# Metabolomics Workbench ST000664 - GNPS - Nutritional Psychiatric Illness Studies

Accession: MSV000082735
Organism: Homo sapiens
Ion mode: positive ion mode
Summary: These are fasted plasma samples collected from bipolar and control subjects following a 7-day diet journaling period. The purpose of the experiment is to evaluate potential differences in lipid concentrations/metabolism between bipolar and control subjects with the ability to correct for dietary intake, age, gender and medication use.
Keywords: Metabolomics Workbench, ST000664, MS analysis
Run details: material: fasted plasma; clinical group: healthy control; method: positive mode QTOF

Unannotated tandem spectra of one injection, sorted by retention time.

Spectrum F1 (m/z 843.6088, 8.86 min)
moz = 59.064 rel = 4
moz = 184.073 rel = 72
moz = 217.017 rel = 30
moz = 218.021 rel = 8
moz = 647.551 rel = 5
moz = 648.556 rel = 12
moz = 649.562 rel = 38
moz = 663.521 rel = 4
moz = 723.510 rel = 2
moz = 723.538 rel = 8
moz = 724.511 rel = 2
moz = 724.541 rel = 2
moz = 783.545 rel = 2
moz = 783.604 rel = 2
moz = 785.587 rel = 3
moz = 825.723 rel = 4
moz = 843.599 rel = 100

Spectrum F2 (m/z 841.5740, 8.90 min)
moz = 184.074 rel = 4
moz = 217.018 rel = 58
moz = 647.557 rel = 100
moz = 841.583 rel = 84

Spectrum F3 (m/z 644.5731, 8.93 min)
moz = 341.305 rel = 12
moz = 342.308 rel = 23
moz = 343.311 rel = 16
moz = 607.565 rel = 7
moz = 608.567 rel = 9
moz = 609.568 rel = 100
moz = 627.581 rel = 4

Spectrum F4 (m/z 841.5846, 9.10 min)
moz = 184.074 rel = 4
moz = 217.018 rel = 58
moz = 647.556 rel = 97
moz = 783.558 rel = 3
moz = 841.584 rel = 100

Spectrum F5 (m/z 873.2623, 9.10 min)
moz = 59.063 rel = 7
moz = 184.073 rel = 4
moz = 195.033 rel = 1
moz = 647.562 rel = 1
moz = 813.544 rel = 1
moz = 815.694 rel = 1
moz = 873.263 rel = 100

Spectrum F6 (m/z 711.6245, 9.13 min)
moz = 59.063 rel = 34
moz = 60.063 rel = 2
moz = 100.114 rel = 1
moz = 253.092 rel = 1
moz = 319.195 rel = 1
moz = 635.642 rel = 2
moz = 653.656 rel = 3
moz = 653.678 rel = 2
moz = 709.330 rel = 1
moz = 711.622 rel = 100

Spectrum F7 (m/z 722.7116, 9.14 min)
moz = 59.063 rel = 11
moz = 264.267 rel = 1
moz = 581.523 rel = 1
moz = 581.547 rel = 1
moz = 607.575 rel = 1
moz = 628.641 rel = 1
moz = 646.648 rel = 3
moz = 664.654 rel = 1
moz = 687.622 rel = 1
moz = 704.689 rel = 2
moz = 705.504 rel = 2
moz = 722.709 rel = 100

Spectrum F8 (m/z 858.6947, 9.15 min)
moz = 116.969 rel = 6
moz = 184.072 rel = 28
moz = 185.076 rel = 5
moz = 195.036 rel = 100
moz = 483.377 rel = 5
moz = 599.496 rel = 5
moz = 646.663 rel = 6
moz = 647.571 rel = 5
moz = 664.655 rel = 5
moz = 669.527 rel = 3
moz = 675.523 rel = 3
moz = 763.502 rel = 22
moz = 775.510 rel = 4
moz = 775.556 rel = 16
moz = 785.473 rel = 3
moz = 793.556 rel = 21
moz = 798.495 rel = 4
moz = 855.981 rel = 3

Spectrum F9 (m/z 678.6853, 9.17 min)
moz = 264.266 rel = 7
moz = 278.282 rel = 7
moz = 282.278 rel = 2
moz = 292.303 rel = 3
moz = 310.312 rel = 3
moz = 328.322 rel = 4
moz = 368.386 rel = 9
moz = 563.529 rel = 3
moz = 580.511 rel = 3
moz = 580.532 rel = 2
moz = 580.546 rel = 8
moz = 642.649 rel = 5
moz = 642.677 rel = 2
moz = 643.557 rel = 2
moz = 659.688 rel = 3
moz = 660.664 rel = 100
moz = 661.583 rel = 3

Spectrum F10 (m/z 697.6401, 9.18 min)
moz = 59.063 rel = 100
moz = 311.305 rel = 8
moz = 339.285 rel = 25
moz = 340.283 rel = 10
moz = 340.294 rel = 9
moz = 341.312 rel = 17
moz = 342.300 rel = 8
moz = 369.355 rel = 18
moz = 370.357 rel = 21
moz = 580.538 rel = 6
moz = 580.547 rel = 6
moz = 582.541 rel = 78
moz = 652.665 rel = 12
moz = 679.661 rel = 31
moz = 679.681 rel = 40
moz = 680.521 rel = 14
moz = 680.588 rel = 11
moz = 695.383 rel = 6

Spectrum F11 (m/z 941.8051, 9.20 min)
moz = 184.072 rel = 15
moz = 253.081 rel = 1
moz = 429.372 rel = 1
moz = 430.379 rel = 2
moz = 647.545 rel = 1
moz = 685.560 rel = 3
moz = 747.575 rel = 1
moz = 747.621 rel = 1
moz = 821.493 rel = 1
moz = 856.604 rel = 1
moz = 881.553 rel = 1
moz = 881.598 rel = 1
moz = 883.726 rel = 4
moz = 905.745 rel = 2
moz = 906.716 rel = 1
moz = 906.751 rel = 2
moz = 938.748 rel = 1
moz = 941.795 rel = 100

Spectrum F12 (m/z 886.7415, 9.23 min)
moz = 277.214 rel = 3
moz = 565.468 rel = 1
moz = 573.494 rel = 1
moz = 575.502 rel = 11
moz = 587.464 rel = 15
moz = 589.483 rel = 34
moz = 591.494 rel = 8
moz = 599.509 rel = 13
moz = 601.511 rel = 7
moz = 613.481 rel = 12
moz = 615.499 rel = 4
moz = 615.523 rel = 1
moz = 828.594 rel = 2
moz = 828.679 rel = 2
moz = 851.662 rel = 1
moz = 869.720 rel = 26
moz = 869.784 rel = 1
moz = 886.741 rel = 100

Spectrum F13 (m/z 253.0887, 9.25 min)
moz = 59.064 rel = 40
moz = 88.937 rel = 2
moz = 114.953 rel = 3
moz = 116.968 rel = 71
moz = 134.979 rel = 7
moz = 152.989 rel = 3
moz = 195.037 rel = 100
moz = 253.092 rel = 9

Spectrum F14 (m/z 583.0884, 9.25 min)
moz = 116.969 rel = 7
moz = 195.037 rel = 100
moz = 310.997 rel = 3
moz = 329.010 rel = 6
moz = 371.055 rel = 95
moz = 389.064 rel = 40
moz = 565.082 rel = 20

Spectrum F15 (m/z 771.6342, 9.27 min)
moz = 114.087 rel = 23
moz = 184.068 rel = 24
moz = 341.303 rel = 18
moz = 342.299 rel = 31
moz = 352.209 rel = 55
moz = 360.354 rel = 12
moz = 370.231 rel = 18
moz = 431.289 rel = 71
moz = 491.310 rel = 7
moz = 640.619 rel = 95
moz = 689.553 rel = 22
moz = 689.612 rel = 22
moz = 711.546 rel = 100
moz = 711.573 rel = 59
moz = 753.552 rel = 17
moz = 753.563 rel = 29
moz = 754.427 rel = 6
moz = 754.650 rel = 12

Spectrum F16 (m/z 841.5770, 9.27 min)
moz = 184.074 rel = 17
moz = 217.018 rel = 58
moz = 382.335 rel = 12
moz = 411.054 rel = 5
moz = 419.235 rel = 6
moz = 647.557 rel = 100
moz = 680.621 rel = 47
moz = 696.611 rel = 8
moz = 776.526 rel = 5
moz = 776.551 rel = 5
moz = 779.588 rel = 35
moz = 779.620 rel = 7
moz = 781.489 rel = 10
moz = 781.547 rel = 30
moz = 781.578 rel = 73
moz = 783.572 rel = 33
moz = 794.560 rel = 5
moz = 806.743 rel = 7

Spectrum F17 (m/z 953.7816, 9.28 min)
moz = 149.020 rel = 2
moz = 184.072 rel = 6
moz = 195.035 rel = 6
moz = 279.159 rel = 7
moz = 429.372 rel = 6
moz = 445.363 rel = 3
moz = 488.454 rel = 3
moz = 531.272 rel = 2
moz = 640.622 rel = 17
moz = 675.656 rel = 3
moz = 680.636 rel = 2
moz = 758.571 rel = 11
moz = 759.573 rel = 47
moz = 846.559 rel = 2
moz = 893.607 rel = 3
moz = 936.846 rel = 2
moz = 950.672 rel = 2
moz = 953.782 rel = 100

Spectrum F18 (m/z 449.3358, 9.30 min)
moz = 59.063 rel = 100
moz = 59.073 rel = 25
moz = 116.967 rel = 80
moz = 161.111 rel = 5
moz = 195.037 rel = 67
moz = 196.040 rel = 5
moz = 197.045 rel = 20
moz = 253.100 rel = 17
moz = 254.108 rel = 12
moz = 255.099 rel = 17
moz = 449.332 rel = 61

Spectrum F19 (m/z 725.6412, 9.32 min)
moz = 59.063 rel = 15
moz = 60.066 rel = 1
moz = 100.114 rel = 2
moz = 101.113 rel = 1
moz = 299.255 rel = 1
moz = 494.433 rel = 2
moz = 665.655 rel = 4
moz = 666.480 rel = 4
moz = 725.643 rel = 100

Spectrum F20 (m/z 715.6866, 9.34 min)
moz = 59.063 rel = 22
moz = 195.046 rel = 1
moz = 433.319 rel = 1
moz = 633.584 rel = 2
moz = 647.553 rel = 1
moz = 715.682 rel = 100

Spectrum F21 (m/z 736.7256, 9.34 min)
moz = 59.063 rel = 9
moz = 179.002 rel = 8
moz = 431.287 rel = 7
moz = 437.356 rel = 15
moz = 439.373 rel = 10
moz = 449.299 rel = 7
moz = 463.377 rel = 16
moz = 465.392 rel = 10
moz = 493.425 rel = 9
moz = 549.486 rel = 9
moz = 575.496 rel = 11
moz = 603.543 rel = 6
moz = 637.649 rel = 6
moz = 643.616 rel = 5
moz = 701.570 rel = 16
moz = 718.704 rel = 6
moz = 719.588 rel = 7
moz = 736.723 rel = 100

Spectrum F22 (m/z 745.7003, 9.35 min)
moz = 59.062 rel = 2
moz = 88.077 rel = 30
moz = 184.072 rel = 14
moz = 185.071 rel = 1
moz = 663.543 rel = 5
moz = 687.577 rel = 3
moz = 743.175 rel = 4
moz = 745.701 rel = 100

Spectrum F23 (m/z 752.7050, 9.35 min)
moz = 59.068 rel = 1
moz = 83.087 rel = 1
moz = 100.112 rel = 23
moz = 252.197 rel = 1
moz = 323.227 rel = 1
moz = 324.240 rel = 2
moz = 324.291 rel = 1
moz = 342.236 rel = 1
moz = 351.254 rel = 4
moz = 352.262 rel = 5
moz = 361.267 rel = 5
moz = 369.353 rel = 3
moz = 397.302 rel = 1
moz = 579.533 rel = 1
moz = 611.528 rel = 2
moz = 679.620 rel = 2
moz = 692.562 rel = 23
moz = 752.711 rel = 100

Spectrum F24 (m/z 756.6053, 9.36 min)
moz = 100.114 rel = 1
moz = 184.073 rel = 2
moz = 337.242 rel = 18
moz = 355.249 rel = 4
moz = 360.349 rel = 1
moz = 397.298 rel = 2
moz = 416.310 rel = 2
moz = 551.508 rel = 1
moz = 636.539 rel = 1
moz = 696.370 rel = 1
moz = 696.524 rel = 1
moz = 696.583 rel = 31
moz = 714.581 rel = 1
moz = 756.604 rel = 100

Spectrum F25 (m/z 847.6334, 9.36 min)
moz = 116.969 rel = 4
moz = 184.073 rel = 3
moz = 195.036 rel = 100
moz = 429.366 rel = 3
moz = 430.379 rel = 4
moz = 431.375 rel = 2
moz = 662.617 rel = 3
moz = 680.624 rel = 9
moz = 788.596 rel = 3
moz = 789.614 rel = 4
moz = 847.632 rel = 53

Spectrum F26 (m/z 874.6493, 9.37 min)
moz = 217.018 rel = 45
moz = 680.617 rel = 100
moz = 874.647 rel = 95

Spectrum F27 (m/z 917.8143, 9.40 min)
moz = 237.083 rel = 6
moz = 253.090 rel = 8
moz = 259.065 rel = 20
moz = 599.491 rel = 6
moz = 600.504 rel = 22
moz = 602.518 rel = 8
moz = 603.527 rel = 8
moz = 604.532 rel = 16
moz = 680.620 rel = 11
moz = 681.625 rel = 10
moz = 818.803 rel = 9
moz = 822.481 rel = 15
moz = 832.569 rel = 7
moz = 840.475 rel = 10
moz = 864.737 rel = 6
moz = 882.565 rel = 12
moz = 882.759 rel = 100
moz = 899.781 rel = 6

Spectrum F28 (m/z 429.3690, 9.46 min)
moz = 163.113 rel = 4
moz = 165.092 rel = 19
moz = 177.089 rel = 2
moz = 191.107 rel = 2
moz = 195.038 rel = 3
moz = 205.124 rel = 4
moz = 215.146 rel = 2
moz = 233.156 rel = 2
moz = 235.071 rel = 1
moz = 303.228 rel = 2
moz = 331.260 rel = 2
moz = 371.057 rel = 11
moz = 373.316 rel = 1
moz = 383.318 rel = 1
moz = 383.334 rel = 2
moz = 401.335 rel = 2
moz = 411.359 rel = 2
moz = 429.372 rel = 100

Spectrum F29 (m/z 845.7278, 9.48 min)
moz = 184.072 rel = 4
moz = 195.036 rel = 3
moz = 429.371 rel = 100
moz = 487.430 rel = 7
moz = 681.612 rel = 5
moz = 786.603 rel = 2
moz = 787.598 rel = 10
moz = 787.621 rel = 8
moz = 787.692 rel = 2
moz = 827.706 rel = 2
moz = 828.747 rel = 2
moz = 845.725 rel = 51

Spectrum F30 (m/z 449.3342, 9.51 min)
moz = 59.063 rel = 95
moz = 195.035 rel = 20
moz = 195.042 rel = 4
moz = 197.044 rel = 4
moz = 253.085 rel = 7
moz = 254.084 rel = 5
moz = 255.095 rel = 5
moz = 255.116 rel = 7
moz = 391.065 rel = 6
moz = 449.340 rel = 100

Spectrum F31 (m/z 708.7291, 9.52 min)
moz = 59.063 rel = 20
moz = 367.338 rel = 6
moz = 368.353 rel = 6
moz = 369.348 rel = 29
moz = 411.352 rel = 12
moz = 593.505 rel = 22
moz = 593.590 rel = 2
moz = 648.554 rel = 3
moz = 673.582 rel = 21
moz = 691.594 rel = 13
moz = 708.730 rel = 100

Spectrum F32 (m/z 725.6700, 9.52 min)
moz = 59.063 rel = 12
moz = 100.116 rel = 3
moz = 326.324 rel = 1
moz = 440.412 rel = 1
moz = 452.379 rel = 1
moz = 469.359 rel = 1
moz = 542.490 rel = 3
moz = 628.503 rel = 1
moz = 665.523 rel = 1
moz = 666.462 rel = 2
moz = 666.485 rel = 2
moz = 666.513 rel = 1
moz = 707.699 rel = 3
moz = 707.732 rel = 1
moz = 725.665 rel = 100

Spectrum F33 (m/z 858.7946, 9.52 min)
moz = 59.063 rel = 6
moz = 184.074 rel = 20
moz = 195.036 rel = 13
moz = 415.377 rel = 4
moz = 545.457 rel = 5
moz = 547.471 rel = 65
moz = 549.488 rel = 30
moz = 573.477 rel = 5
moz = 573.501 rel = 4
moz = 575.501 rel = 18
moz = 599.499 rel = 12
moz = 763.508 rel = 8
moz = 775.540 rel = 4
moz = 782.728 rel = 5
moz = 793.558 rel = 13
moz = 823.675 rel = 5
moz = 841.699 rel = 21
moz = 858.795 rel = 100

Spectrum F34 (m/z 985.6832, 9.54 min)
moz = 59.064 rel = 6
moz = 195.037 rel = 2
moz = 429.379 rel = 4
moz = 430.373 rel = 2
moz = 674.523 rel = 3
moz = 881.569 rel = 2
moz = 923.576 rel = 1
moz = 925.583 rel = 5
moz = 968.712 rel = 3
moz = 985.691 rel = 100

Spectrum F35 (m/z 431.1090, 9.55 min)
moz = 116.968 rel = 17
moz = 134.979 rel = 4
moz = 152.991 rel = 3
moz = 195.036 rel = 75
moz = 237.083 rel = 100
moz = 431.112 rel = 9

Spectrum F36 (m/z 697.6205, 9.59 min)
moz = 59.063 rel = 14
moz = 100.111 rel = 1
moz = 311.227 rel = 1
moz = 369.340 rel = 3
moz = 399.376 rel = 1
moz = 400.350 rel = 1
moz = 580.530 rel = 5
moz = 582.538 rel = 19
moz = 582.570 rel = 2
moz = 638.459 rel = 8
moz = 663.624 rel = 3
moz = 697.620 rel = 100

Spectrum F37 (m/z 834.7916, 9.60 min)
moz = 59.063 rel = 5
moz = 184.074 rel = 11
moz = 195.037 rel = 3
moz = 521.455 rel = 2
moz = 535.435 rel = 4
moz = 547.455 rel = 3
moz = 547.486 rel = 4
moz = 549.477 rel = 5
moz = 561.461 rel = 4
moz = 573.493 rel = 3
moz = 575.500 rel = 100
moz = 577.522 rel = 5
moz = 603.536 rel = 41
moz = 775.494 rel = 3
moz = 776.742 rel = 3
moz = 817.691 rel = 9
moz = 832.020 rel = 3
moz = 834.792 rel = 58

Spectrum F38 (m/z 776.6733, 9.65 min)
moz = 184.073 rel = 4
moz = 236.237 rel = 6
moz = 264.267 rel = 26
moz = 479.410 rel = 8
moz = 502.493 rel = 16
moz = 503.402 rel = 7
moz = 505.422 rel = 7
moz = 520.509 rel = 10
moz = 522.518 rel = 10
moz = 533.449 rel = 6
moz = 538.525 rel = 4
moz = 575.503 rel = 36
moz = 703.608 rel = 20
moz = 703.626 rel = 6
moz = 716.443 rel = 4
moz = 716.461 rel = 5
moz = 758.739 rel = 100
moz = 776.666 rel = 68

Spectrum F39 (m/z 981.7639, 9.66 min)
moz = 59.063 rel = 4
moz = 221.084 rel = 1
moz = 281.048 rel = 3
moz = 341.016 rel = 2
moz = 355.066 rel = 3
moz = 429.091 rel = 2
moz = 429.372 rel = 9
moz = 430.081 rel = 2
moz = 445.364 rel = 2
moz = 461.359 rel = 2
moz = 488.430 rel = 2
moz = 504.100 rel = 2
moz = 703.630 rel = 3
moz = 787.604 rel = 8
moz = 921.677 rel = 2
moz = 923.740 rel = 2
moz = 964.725 rel = 21
moz = 981.772 rel = 100

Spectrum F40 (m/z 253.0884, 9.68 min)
moz = 59.063 rel = 41
moz = 88.937 rel = 2
moz = 114.952 rel = 3
moz = 116.968 rel = 71
moz = 134.979 rel = 6
moz = 152.989 rel = 2
moz = 195.036 rel = 100
moz = 253.090 rel = 12

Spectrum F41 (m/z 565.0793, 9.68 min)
moz = 116.971 rel = 2
moz = 195.036 rel = 20
moz = 268.945 rel = 2
moz = 310.996 rel = 4
moz = 329.006 rel = 11
moz = 353.045 rel = 2
moz = 371.053 rel = 100
moz = 565.086 rel = 11

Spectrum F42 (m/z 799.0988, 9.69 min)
moz = 217.018 rel = 61
moz = 393.040 rel = 5
moz = 411.046 rel = 100
moz = 587.056 rel = 6
moz = 605.072 rel = 33
moz = 781.083 rel = 3
moz = 799.089 rel = 7

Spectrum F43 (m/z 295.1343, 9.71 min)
moz = 116.968 rel = 54
moz = 134.979 rel = 6
moz = 152.987 rel = 3
moz = 195.036 rel = 98
moz = 237.084 rel = 100

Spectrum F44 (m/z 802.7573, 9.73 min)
moz = 184.073 rel = 30
moz = 185.081 rel = 6
moz = 262.251 rel = 6
moz = 264.269 rel = 27
moz = 502.495 rel = 20
moz = 505.406 rel = 6
moz = 507.441 rel = 10
moz = 520.510 rel = 17
moz = 522.525 rel = 36
moz = 530.514 rel = 6
moz = 540.520 rel = 11
moz = 545.448 rel = 8
moz = 546.527 rel = 11
moz = 575.484 rel = 8
moz = 601.513 rel = 15
moz = 784.747 rel = 89
moz = 784.784 rel = 6
moz = 802.755 rel = 100

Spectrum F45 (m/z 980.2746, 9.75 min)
moz = 184.076 rel = 1
moz = 221.084 rel = 4
moz = 281.053 rel = 5
moz = 341.014 rel = 3
moz = 355.074 rel = 11
moz = 400.982 rel = 2
moz = 415.026 rel = 1
moz = 415.044 rel = 1
moz = 429.094 rel = 9
moz = 503.105 rel = 10
moz = 648.573 rel = 1
moz = 786.584 rel = 1
moz = 786.606 rel = 2
moz = 786.638 rel = 1
moz = 810.626 rel = 2
moz = 898.715 rel = 2
moz = 944.808 rel = 1
moz = 980.277 rel = 100

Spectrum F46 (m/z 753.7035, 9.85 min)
moz = 59.063 rel = 12
moz = 480.397 rel = 6
moz = 481.427 rel = 2
moz = 494.416 rel = 1
moz = 496.428 rel = 2
moz = 508.426 rel = 2
moz = 508.446 rel = 3
moz = 510.450 rel = 6
moz = 536.474 rel = 3
moz = 570.542 rel = 3
moz = 735.744 rel = 5
moz = 753.694 rel = 100

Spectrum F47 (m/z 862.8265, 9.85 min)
moz = 59.063 rel = 4
moz = 195.034 rel = 2
moz = 549.488 rel = 4
moz = 551.491 rel = 2
moz = 563.456 rel = 2
moz = 563.483 rel = 2
moz = 575.499 rel = 41
moz = 577.510 rel = 2
moz = 578.510 rel = 3
moz = 589.471 rel = 3
moz = 603.533 rel = 86
moz = 780.554 rel = 3
moz = 804.781 rel = 3
moz = 845.684 rel = 2
moz = 845.714 rel = 5
moz = 847.659 rel = 4
moz = 847.681 rel = 3
moz = 862.823 rel = 100

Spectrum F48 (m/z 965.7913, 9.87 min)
moz = 429.371 rel = 100
moz = 430.385 rel = 6
moz = 445.368 rel = 21
moz = 485.421 rel = 2
moz = 488.448 rel = 2
moz = 604.528 rel = 2
moz = 771.639 rel = 7
moz = 965.785 rel = 88

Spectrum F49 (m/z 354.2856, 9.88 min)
moz = 59.052 rel = 14
moz = 59.061 rel = 3
moz = 87.042 rel = 4
moz = 89.061 rel = 2
moz = 101.096 rel = 5
moz = 103.076 rel = 54
moz = 119.069 rel = 2
moz = 163.135 rel = 8
moz = 175.136 rel = 19
moz = 180.975 rel = 2
moz = 195.038 rel = 7
moz = 196.045 rel = 3
moz = 232.985 rel = 5
moz = 233.991 rel = 3
moz = 292.995 rel = 4
moz = 294.011 rel = 5
moz = 337.113 rel = 2
moz = 354.287 rel = 100

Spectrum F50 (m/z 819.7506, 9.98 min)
moz = 519.439 rel = 21
moz = 520.442 rel = 40
moz = 521.454 rel = 58
moz = 522.458 rel = 100
moz = 523.470 rel = 13
moz = 524.473 rel = 21
moz = 545.452 rel = 27
moz = 546.457 rel = 53
moz = 547.470 rel = 35
moz = 548.472 rel = 73
moz = 550.486 rel = 11
moz = 573.485 rel = 30
moz = 574.489 rel = 73
moz = 575.500 rel = 20
moz = 576.505 rel = 47
moz = 601.514 rel = 11
moz = 602.519 rel = 36
moz = 802.697 rel = 28

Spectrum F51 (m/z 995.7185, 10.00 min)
moz = 116.968 rel = 6
moz = 195.036 rel = 100
moz = 293.232 rel = 5
moz = 311.234 rel = 5
moz = 599.501 rel = 9
moz = 647.499 rel = 29
moz = 648.477 rel = 8
moz = 648.507 rel = 35
moz = 649.517 rel = 56
moz = 650.520 rel = 99
moz = 674.517 rel = 14
moz = 696.527 rel = 5
moz = 697.518 rel = 8
moz = 849.695 rel = 10
moz = 850.688 rel = 7
moz = 875.689 rel = 6
moz = 978.753 rel = 15
moz = 978.784 rel = 6

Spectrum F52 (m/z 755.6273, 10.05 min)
moz = 59.063 rel = 14
moz = 59.090 rel = 1
moz = 481.427 rel = 10
moz = 482.428 rel = 5
moz = 495.465 rel = 4
moz = 496.444 rel = 13
moz = 509.465 rel = 5
moz = 510.455 rel = 8
moz = 510.480 rel = 4
moz = 755.631 rel = 100

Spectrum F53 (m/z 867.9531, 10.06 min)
moz = 509.456 rel = 39
moz = 523.482 rel = 44
moz = 552.491 rel = 37
moz = 564.789 rel = 54
moz = 569.459 rel = 33
moz = 578.519 rel = 50
moz = 595.473 rel = 34
moz = 602.506 rel = 51
moz = 608.540 rel = 26
moz = 611.875 rel = 26
moz = 749.606 rel = 100
moz = 782.604 rel = 29
moz = 785.662 rel = 39
moz = 807.680 rel = 49
moz = 809.580 rel = 49
moz = 809.610 rel = 30
moz = 850.705 rel = 30
moz = 850.805 rel = 41

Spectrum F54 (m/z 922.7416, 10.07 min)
moz = 338.275 rel = 9
moz = 574.486 rel = 13
moz = 575.494 rel = 14
moz = 576.506 rel = 19
moz = 577.513 rel = 16
moz = 599.497 rel = 34
moz = 600.505 rel = 89
moz = 601.508 rel = 96
moz = 602.521 rel = 43
moz = 603.523 rel = 47
moz = 622.485 rel = 19
moz = 623.494 rel = 29
moz = 624.501 rel = 44
moz = 625.510 rel = 49
moz = 626.519 rel = 19
moz = 627.523 rel = 21
moz = 649.515 rel = 9
moz = 905.745 rel = 100

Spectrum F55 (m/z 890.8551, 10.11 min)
moz = 575.501 rel = 41
moz = 577.514 rel = 21
moz = 578.526 rel = 6
moz = 579.528 rel = 10
moz = 590.578 rel = 3
moz = 591.482 rel = 3
moz = 591.497 rel = 3
moz = 601.524 rel = 5
moz = 603.533 rel = 94
moz = 605.555 rel = 3
moz = 608.587 rel = 3
moz = 610.586 rel = 5
moz = 626.596 rel = 4
moz = 855.845 rel = 5
moz = 872.845 rel = 13
moz = 873.706 rel = 4
moz = 873.752 rel = 11
moz = 890.843 rel = 100

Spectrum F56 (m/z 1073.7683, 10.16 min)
moz = 116.968 rel = 4
moz = 195.036 rel = 87
moz = 890.836 rel = 2
moz = 1073.765 rel = 100

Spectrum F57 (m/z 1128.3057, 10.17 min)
moz = 221.085 rel = 3
moz = 267.001 rel = 1
moz = 281.052 rel = 3
moz = 295.104 rel = 1
moz = 299.062 rel = 1
moz = 341.020 rel = 3
moz = 355.072 rel = 12
moz = 369.120 rel = 1
moz = 415.033 rel = 1
moz = 429.089 rel = 10
moz = 503.108 rel = 4
moz = 577.123 rel = 1
moz = 651.152 rel = 1
moz = 901.710 rel = 1
moz = 1095.236 rel = 1
moz = 1111.290 rel = 2
moz = 1128.310 rel = 100

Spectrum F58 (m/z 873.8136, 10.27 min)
moz = 261.222 rel = 5
moz = 263.238 rel = 9
moz = 264.241 rel = 4
moz = 313.274 rel = 5
moz = 573.486 rel = 38
moz = 574.488 rel = 57
moz = 575.499 rel = 77
moz = 576.502 rel = 100
moz = 577.516 rel = 23
moz = 578.519 rel = 38
moz = 599.500 rel = 62
moz = 600.503 rel = 89
moz = 601.518 rel = 29
moz = 602.519 rel = 51
moz = 604.536 rel = 4
moz = 838.732 rel = 15
moz = 856.741 rel = 86
moz = 870.961 rel = 8

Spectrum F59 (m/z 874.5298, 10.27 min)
moz = 263.237 rel = 4
moz = 264.241 rel = 3
moz = 573.485 rel = 10
moz = 574.490 rel = 31
moz = 575.497 rel = 61
moz = 576.505 rel = 100
moz = 577.508 rel = 87
moz = 578.521 rel = 17
moz = 579.524 rel = 15
moz = 599.502 rel = 22
moz = 600.506 rel = 71
moz = 601.509 rel = 73
moz = 602.519 rel = 22
moz = 603.524 rel = 22
moz = 839.733 rel = 7
moz = 856.746 rel = 8
moz = 857.747 rel = 57
moz = 871.952 rel = 3

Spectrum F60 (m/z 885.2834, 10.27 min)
moz = 264.268 rel = 5
moz = 563.501 rel = 11
moz = 575.496 rel = 5
moz = 576.500 rel = 11
moz = 577.508 rel = 9
moz = 580.825 rel = 42
moz = 581.832 rel = 23
moz = 585.482 rel = 5
moz = 587.509 rel = 5
moz = 599.502 rel = 5
moz = 600.494 rel = 7
moz = 601.511 rel = 10
moz = 612.885 rel = 25
moz = 613.891 rel = 13
moz = 866.824 rel = 29
moz = 867.844 rel = 10
moz = 868.744 rel = 5
moz = 885.282 rel = 100
